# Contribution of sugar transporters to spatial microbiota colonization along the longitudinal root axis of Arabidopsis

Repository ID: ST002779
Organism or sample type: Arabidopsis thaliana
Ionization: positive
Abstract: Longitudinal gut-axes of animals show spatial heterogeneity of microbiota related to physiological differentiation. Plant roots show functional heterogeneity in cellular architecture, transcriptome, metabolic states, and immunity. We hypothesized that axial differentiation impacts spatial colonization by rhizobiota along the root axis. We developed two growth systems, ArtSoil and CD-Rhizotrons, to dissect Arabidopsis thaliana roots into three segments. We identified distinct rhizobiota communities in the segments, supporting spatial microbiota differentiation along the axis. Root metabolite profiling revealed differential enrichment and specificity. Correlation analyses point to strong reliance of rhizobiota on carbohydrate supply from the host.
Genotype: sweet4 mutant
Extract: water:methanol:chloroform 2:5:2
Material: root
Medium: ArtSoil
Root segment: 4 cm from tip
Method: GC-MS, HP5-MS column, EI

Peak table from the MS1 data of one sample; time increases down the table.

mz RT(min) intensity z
325.9 19.14 1.7e3 -
205.0 19.25 1.5e3 -
361.1 19.27 1.5e3 -
371.2 19.34 3.0e3 1
361.1 19.46 2.4e3 1
221.0 19.51 3.1e3 -
295.0 19.51 1.8e3 -
218.0 19.51 3.5e3 -
232.1 19.51 2.3e3 -
345.1 19.51 1.5e3 -
128.0 19.51 1.5e3 -
186.0 19.51 9.2e3 1
246.1 19.51 2.6e3 -
219.1 19.51 1.6e3 -
355.0 19.51 1.3e3 -
315.0 19.54 1.6e3 -
132.0 19.58 2.8e3 -
145.0 19.58 2.0e3 -
117.0 19.59 4.5e3 1
397.3 19.59 2.6e3 1
361.1 19.60 2.2e3 -
204.1 19.67 4.5e3 -
129.0 19.77 5.3e3 -
109.0 19.96 4.6e3 -
318.1 19.96 4.2e3 -
275.1 19.96 2.3e3 -
61.0 19.96 1.5e3 -
450.2 19.96 1.1e4 -
241.1 19.96 8.7e3 -
232.1 19.96 8.7e3 -
101.0 19.96 7.5e3 -
183.0 19.96 7.2e3 1
227.1 19.96 7.2e3 -
81.0 19.96 5.9e3 -
177.0 19.96 5.9e3 -
199.0 19.96 5.9e3 1
113.0 19.96 5.7e3 -
292.1 19.96 5.5e3 -
116.0 19.96 5.1e3 -
173.0 19.96 4.9e3 -
